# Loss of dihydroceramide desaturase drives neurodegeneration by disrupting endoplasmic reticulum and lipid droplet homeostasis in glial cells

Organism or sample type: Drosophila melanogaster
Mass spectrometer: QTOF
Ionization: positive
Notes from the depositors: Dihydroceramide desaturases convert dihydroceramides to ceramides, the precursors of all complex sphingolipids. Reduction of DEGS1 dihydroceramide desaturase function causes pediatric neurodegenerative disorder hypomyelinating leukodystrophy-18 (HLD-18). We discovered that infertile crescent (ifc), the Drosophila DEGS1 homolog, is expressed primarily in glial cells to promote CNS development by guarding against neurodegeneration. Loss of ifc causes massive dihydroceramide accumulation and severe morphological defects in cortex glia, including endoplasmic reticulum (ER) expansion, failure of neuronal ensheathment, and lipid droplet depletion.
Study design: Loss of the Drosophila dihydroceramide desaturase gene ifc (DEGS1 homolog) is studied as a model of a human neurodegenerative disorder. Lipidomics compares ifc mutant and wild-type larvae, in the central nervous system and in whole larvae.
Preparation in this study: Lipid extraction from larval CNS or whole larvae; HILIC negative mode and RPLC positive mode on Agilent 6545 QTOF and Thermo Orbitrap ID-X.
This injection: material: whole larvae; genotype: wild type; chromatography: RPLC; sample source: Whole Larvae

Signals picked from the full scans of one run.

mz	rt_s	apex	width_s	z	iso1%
194.115	20	9.3e3	2	-	-
275.158	20	2.2e3	6	-	-
829.981	20	2.1e3	2	-	-
250.177	20	1.7e3	2	-	-
340.394	35	9.5e3	2	1	29
930.774	35	9.5e3	1	1	77
960.750	35	8.9e3	1	1	66
932.787	35	8.7e3	2	1	64
904.759	35	8.6e3	2	1	62
935.731	35	8.4e3	2	1	58
946.771	35	7.6e3	2	1	57
937.742	35	7.1e3	2	1	62
965.702	35	7.1e3	1	1	50
909.716	35	7.1e3	2	1	63
906.771	35	7.0e3	2	1	71
958.736	35	6.8e3	1	1	78
951.720	35	6.5e3	2	1	66
944.754	35	6.3e3	2	1	64
934.729	35	6.0e3	2	-	-
949.707	35	5.7e3	1	1	67
933.718	35	5.5e3	1	-	-
925.707	35	5.4e3	2	-	-
911.729	35	5.3e3	2	1	63
902.814	35	5.3e3	2	1	68
963.690	35	5.2e3	2	1	61
932.718	35	5.2e3	2	-	-
876.796	35	4.8e3	1	1	53
939.689	35	4.6e3	2	-	-
921.747	35	4.6e3	2	1	71
953.731	35	4.5e3	2	1	57
920.749	35	4.4e3	1	-	-
928.754	35	4.3e3	2	-	-
929.758	35	4.2e3	2	-	-
967.716	35	4.2e3	2	-	-
918.737	35	4.0e3	2	1	75
923.758	35	4.0e3	1	-	-
895.732	35	3.9e3	2	1	55
923.694	35	3.8e3	2	-	-
942.734	35	3.8e3	1	1	75
979.681	35	3.7e3	1	1	57
974.733	35	3.7e3	1	1	69
382.405	35	3.6e3	2	-	-
956.724	35	3.6e3	2	-	-
902.741	35	3.5e3	2	1	71
927.723	35	3.4e3	2	-	-
918.806	35	3.4e3	2	1	66
917.795	35	3.4e3	2	-	-
822.642	35	3.2e3	2	1	71
808.655	35	3.1e3	2	-	-
907.703	35	3.1e3	2	1	78
976.746	35	3.0e3	1	1	74
878.737	35	3.0e3	2	-	-
981.693	35	3.0e3	2	-	-
897.743	35	2.9e3	2	1	57
312.363	35	2.9e3	1	-	-
155.107	35	2.8e3	2	-	-
827.597	35	2.8e3	2	1	62
1014.862	35	2.8e3	2	1	61
836.632	35	2.8e3	1	-	-
813.603	35	2.7e3	2	-	-
941.704	35	2.7e3	2	-	-
820.635	35	2.7e3	2	-	-
947.695	35	2.7e3	2	1	93
957.783	35	2.6e3	1	-	-
787.599	35	2.6e3	2	-	-
983.709	35	2.5e3	1	-	-
821.634	35	2.5e3	1	-	-
969.737	35	2.4e3	2	-	-
914.764	35	2.4e3	2	1	68
843.592	35	2.4e3	2	-	-
1042.826	35	2.4e3	1	-	-
841.580	35	2.4e3	2	1	60
959.796	35	2.3e3	1	-	-
893.718	35	2.2e3	2	-	-
797.619	35	2.2e3	1	-	-
175.119	35	2.2e3	2	-	-
961.674	35	2.2e3	1	-	-
977.672	35	2.2e3	1	-	-
988.711	35	2.2e3	2	-	-
985.745	35	2.2e3	1	-	-
792.653	35	2.1e3	2	-	-
885.712	35	2.1e3	2	-	-
883.697	35	2.1e3	2	1	69
892.789	35	2.1e3	2	1	56
900.791	35	2.1e3	2	-	-
284.331	35	2.1e3	1	-	-
136.062	35	2.0e3	21	-	-
766.649	35	2.0e3	2	-	-
888.745	35	2.0e3	1	-	-
1044.838	35	1.9e3	2	1	71
764.640	35	1.9e3	2	-	-
1028.836	35	1.8e3	2	1	48
995.676	35	1.8e3	2	-	-
490.425	35	1.7e3	1	-	-
892.710	35	1.6e3	2	-	-
801.586	35	1.6e3	2	-	-
396.457	35	1.5e3	2	-	-
519.477	35	1.5e3	2	-	-
962.837	35	1.5e3	2	-	-
899.684	35	1.4e3	2	-	-
795.631	35	1.4e3	2	-	-
773.586	35	1.4e3	2	-	-
229.097	36	4.4e3	5	-	-
156.077	36	3.2e3	7	-	-
988.849	36	2.7e3	2	1	53
110.071	36	2.7e3	4	-	-
242.917	36	2.6e3	30	-	-
142.118	36	2.4e3	28	-	-
304.300	36	1.5e3	27	-	-
230.099	36	1.5e3	4	-	-
881.751	36	1.4e3	3	-	-
638.807	36	1.4e3	11	-	-
418.880	36	3.9e3	39	-	-
440.862	36	2.9e3	15	-	-
242.119	36	2.7e3	7	-	-
616.825	36	2.4e3	30	-	-
108.045	36	2.2e3	8	-	-
153.139	37	1.5e3	28	-	-
131.962	38	1.5e3	25	-	-
139.051	38	1.4e3	5	-	-
220.935	39	5.7e3	40	-	-
88.087	39	1.7e3	27	-	-
252.229	39	1.3e3	19	-	-
60.081	39	8.0e3	42	-	-
572.862	40	6.4e3	39	-	-
155.129	40	4.1e3	42	-	-
594.843	40	3.7e3	39	-	-
792.788	40	2.2e3	27	-	-
354.245	40	1.9e3	24	-	-
225.210	41	2.6e3	26	-	-
82.913	41	1.4e3	16	-	-
228.089	41	3.0e3	11	-	-
240.229	41	1.5e3	24	-	-
57.070	42	1.8e3	6	-	-
105.954	42	7.2e3	30	-	-
131.163	42	1.6e3	23	-	-
343.258	43	2.4e3	24	1	31
122.097	44	2.3e3	27	-	-
968.752	44	1.9e3	26	-	-
85.101	44	8.0e3	33	-	-
748.826	45	4.4e3	37	-	-
123.090	45	2.0e3	29	-	-
239.225	46	6.7e3	26	-	-
726.844	46	3.4e3	37	-	-
135.084	46	2.3e3	28	-	-
85.910	46	1.9e3	27	-	-
131.112	46	1.3e3	19	-	-
381.241	47	2.7e3	23	-	-
439.213	47	2.7e3	24	-	-
550.880	48	7.2e3	38	1	7
1144.716	48	1.5e3	27	-	-
117.147	49	9.2e3	42	-	-
125.107	49	2.7e3	28	-	-
144.982	49	2.6e3	27	-	-
329.243	49	1.6e3	23	-	-
368.261	50	2.7e3	23	-	-
97.076	51	3.7e3	28	-	-
504.353	51	1.9e3	27	-	-
129.103	51	1.4e3	11	-	-
395.257	51	3.8e3	23	1	22
138.092	51	1.8e3	12	-	-
566.846	52	1.5e3	26	-	-
453.229	52	4.3e3	24	-	-
528.899	52	3.0e3	38	-	-
112.087	52	1.4e3	19	-	-
127.073	53	4.4e3	29	-	-
114.091	53	1.9e3	29	-	-
436.092	53	1.6e3	19	-	-
370.261	54	2.0e3	24	-	-
139.123	54	1.8e3	27	-	-
770.807	55	3.5e3	38	-	-
266.244	55	3.0e3	25	-	-
100.112	56	5.1e3	46	-	-
241.222	56	2.7e3	25	-	-
434.848	57	1.7e3	28	-	-
369.257	57	9.9e3	24	-	-
374.917	57	7.6e3	39	-	-
355.242	58	6.5e3	24	1	19
786.774	58	1.4e3	26	-	-
85.076	58	2.8e3	30	-	-
588.830	58	2.0e3	28	-	-
390.883	59	1.9e3	26	-	-
341.226	59	1.6e3	24	-	-
764.793	59	1.5e3	26	-	-
136.112	59	1.5e3	27	-	-
437.098	59	2.0e3	21	-	-
396.899	60	6.4e3	39	-	-
83.911	60	4.4e3	43	-	-
397.379	60	2.2e3	27	-	-
1157.590	61	2.0e3	4	-	-
1262.642	61	4.3e3	9	-	-
1240.545	61	2.2e3	6	-	-
1247.279	61	1.9e3	2	-	-
111.091	61	1.8e3	28	-	-
1386.808	62	5.1e3	5	-	-
924.789	62	3.9e3	32	-	-
985.570	62	3.0e3	3	3	148
1056.765	62	2.9e3	4	-	-
922.421	62	2.6e3	3	-	-
1247.185	62	2.0e3	3	-	-
332.331	62	1.9e3	29	-	-
983.773	62	6.0e3	7	1	91
1137.355	62	5.9e3	6	-	-
983.244	62	5.6e3	5	3	208
1137.435	62	5.4e3	6	-	-
1260.916	62	5.3e3	8	-	-
1135.743	62	5.0e3	7	-	-
1055.398	62	4.6e3	6	2	98
868.041	62	3.3e3	5	-	-
1155.589	62	3.0e3	5	-	-
923.540	62	2.9e3	2	-	-
1228.886	62	2.8e3	5	3	139
867.743	62	2.6e3	4	-	-
986.441	62	2.5e3	4	-	-
1155.425	62	2.2e3	5	3	122
1388.403	62	2.1e3	4	-	-
1232.713	62	2.0e3	2	-	-
983.108	62	2.0e3	4	-	-
1345.425	62	1.9e3	2	-	-
1247.367	62	1.9e3	4	-	-
610.811	62	1.8e3	27	-	-
1240.901	62	1.7e3	2	-	-
1234.131	62	1.6e3	2	-	-
1053.546	63	1.0e4	6	-	-
1260.460	63	9.4e3	12	-	-
1055.187	63	7.8e3	6	1	86
1134.585	63	7.6e3	6	1	38
983.709	63	7.3e3	6	1	79
1055.258	63	6.2e3	6	-	-
984.907	63	5.8e3	5	1	77
1135.817	63	5.5e3	8	-	-
1134.892	63	5.4e3	5	-	-
984.642	63	4.9e3	5	3	117
983.844	63	4.9e3	7	1	86
1137.740	63	4.4e3	6	-	-
985.042	63	4.4e3	6	1	78
1137.587	63	4.4e3	8	1	78
1262.553	63	4.3e3	11	-	-
1137.664	63	4.2e3	6	-	-
1055.475	63	3.9e3	3	2	151
867.803	63	3.8e3	5	-	-
985.642	63	3.7e3	2	-	-
983.898	63	3.7e3	3	-	-
1137.814	63	3.4e3	5	1	97
1054.118	63	3.4e3	6	-	-
985.173	63	3.4e3	4	-	-
1262.460	63	3.3e3	13	-	-
1262.275	63	3.2e3	6	-	-
1055.542	63	3.1e3	6	2	201
867.915	63	3.0e3	5	-	-
1229.052	63	3.0e3	6	-	-
1136.505	63	2.8e3	6	-	-
1262.188	63	2.8e3	6	-	-
1342.240	63	2.7e3	5	-	-
1155.672	63	2.6e3	5	-	-
1055.608	63	2.5e3	4	-	-
1262.924	63	2.3e3	4	-	-
1343.879	63	2.3e3	3	-	-
1228.801	63	2.2e3	4	3	191
1233.474	63	2.1e3	3	-	-
1386.003	63	1.8e3	3	-	-
1344.512	63	1.6e3	3	1	113
1276.554	63	1.4e3	3	-	-
1053.829	63	9.8e3	6	1	79
983.308	63	8.8e3	3	3	112
1260.738	63	8.7e3	12	-	-
1135.973	63	8.1e3	6	1	35
1134.663	63	8.0e3	6	1	50
1055.044	63	7.8e3	5	1	80
1054.976	63	7.6e3	6	1	76
1054.902	63	7.4e3	6	1	61
1055.118	63	7.4e3	5	1	82
1136.050	63	7.0e3	6	-	-
1386.309	63	7.0e3	10	-	-
1135.897	63	7.0e3	5	-	-
1137.280	63	6.7e3	6	1	37
1056.261	63	6.6e3	6	1	43
922.225	63	6.3e3	6	-	-
1260.826	63	6.3e3	13	-	-
1134.507	63	6.1e3	7	-	-
1053.405	63	5.9e3	3	2	124
1055.326	63	4.8e3	7	2	64
1260.192	63	4.8e3	10	-	-
1134.431	63	4.7e3	7	-	-
921.856	63	4.5e3	4	2	79
1056.616	63	4.1e3	5	-	-
1136.356	63	3.9e3	7	-	-
1231.969	63	3.9e3	6	-	-
1261.002	63	3.7e3	3	1	46
985.110	63	3.5e3	5	1	85
1139.125	63	3.4e3	3	-	-
1342.418	63	3.4e3	3	-	-
1540.455	63	3.3e3	8	-	-
1262.736	63	3.3e3	8	-	-
1228.965	63	3.2e3	5	-	-
1229.386	63	3.1e3	4	1	95
1260.098	63	3.0e3	6	1	77
1540.231	63	2.9e3	8	-	-
1232.218	63	2.8e3	5	-	-
1232.302	63	2.8e3	5	-	-
1342.508	63	2.8e3	3	-	-
1340.782	63	2.6e3	4	-	-
1229.299	63	2.5e3	5	-	-
986.375	63	2.5e3	2	1	66
1340.689	63	2.2e3	7	-	-
214.920	63	2.1e3	30	-	-
1232.638	63	2.1e3	4	-	-
1540.784	63	2.1e3	4	-	-
1232.553	63	2.1e3	5	-	-
921.725	63	1.8e3	3	-	-
1053.473	64	8.9e3	6	2	65
1134.740	64	8.2e3	5	-	-
1386.510	64	8.0e3	7	-	-
922.164	64	6.9e3	5	1	47
1136.125	64	6.7e3	6	1	67
922.102	64	6.6e3	6	-	-
922.289	64	4.9e3	6	-	-
1054.047	64	4.7e3	6	-	-
1134.356	64	3.9e3	7	-	-
1262.372	64	3.7e3	10	-	-
1231.887	64	3.4e3	7	2	77
1136.439	64	3.4e3	10	-	-
1123.786	64	3.3e3	6	-	-
1139.052	64	3.1e3	5	-	-
1248.320	64	3.0e3	5	-	-
1057.689	64	2.8e3	5	-	-
1540.674	64	2.7e3	6	-	-
1262.823	64	2.7e3	7	-	-
1231.801	64	2.6e3	4	3	123
1021.626	64	2.3e3	4	-	-
986.510	64	2.2e3	4	-	-
158.961	64	9.6e3	37	-	-
1260.373	64	9.4e3	8	-	-
1260.284	64	7.2e3	9	-	-
1386.606	64	7.1e3	7	-	-
1134.816	64	7.1e3	6	-	-
1136.201	64	6.2e3	6	1	69
1137.508	64	5.1e3	7	1	69
1134.972	64	4.0e3	8	-	-
1123.587	64	3.7e3	7	-	-
925.735	64	3.6e3	4	-	-
1138.825	64	3.5e3	6	-	-
923.479	64	3.3e3	7	-	-
1232.051	64	3.3e3	8	-	-
1138.440	64	3.2e3	5	-	-
983.174	64	3.1e3	3	-	-
923.665	64	3.1e3	4	-	-
1059.053	64	3.0e3	7	-	-
1057.831	64	3.0e3	6	-	-
1155.506	64	3.0e3	4	-	-
1135.048	64	2.9e3	3	-	-
1138.360	64	2.7e3	5	-	-
1343.968	64	2.7e3	5	-	-
1387.009	64	2.6e3	4	-	-
1123.983	64	2.6e3	3	-	-
1248.545	64	2.6e3	4	-	-
1230.215	64	2.3e3	5	3	222
985.234	64	2.2e3	6	-	-
1342.681	64	2.2e3	5	-	-
1058.613	64	2.0e3	4	-	-
1018.807	64	2.0e3	3	-	-
274.274	64	2.0e3	31	-	-
1342.782	64	1.9e3	3	1	114
1386.406	65	7.4e3	10	-	-
1234.309	65	7.2e3	7	-	-
1136.281	65	5.0e3	9	-	-
1057.550	65	4.2e3	8	2	65
1138.734	65	3.7e3	3	-	-
1540.343	65	3.5e3	7	-	-
1236.305	65	3.3e3	6	-	-
1138.893	65	3.3e3	5	-	-
1057.758	65	3.2e3	6	1	60
923.230	65	3.1e3	8	1	70
1230.302	65	3.1e3	6	3	243
1134.276	65	3.0e3	5	-	-
1059.455	65	2.7e3	7	-	-
1371.710	65	2.7e3	8	-	-
1123.389	65	2.7e3	4	2	105
1248.205	65	2.5e3	6	-	-
1248.650	65	2.5e3	5	-	-
1021.717	65	2.5e3	3	-	-
1018.895	65	2.2e3	3	-	-
1139.204	65	2.2e3	4	-	-
1345.607	65	2.0e3	6	-	-
1245.212	65	1.9e3	3	-	-
318.240	65	1.7e3	5	-	-
1230.750	65	7.0e3	5	-	-
1111.080	65	6.4e3	6	-	-
1107.778	65	6.0e3	6	-	-
923.406	65	4.7e3	5	-	-
1162.809	65	3.7e3	14	-	-
1164.934	65	3.5e3	5	-	-
1059.158	65	3.3e3	4	-	-
1174.948	65	3.2e3	5	-	-
1233.303	65	3.2e3	6	3	120
1165.055	65	3.1e3	7	-	-
1006.982	65	3.0e3	4	-	-
925.816	65	2.8e3	5	-	-
1342.325	65	2.6e3	5	-	-
1234.758	65	2.5e3	3	-	-
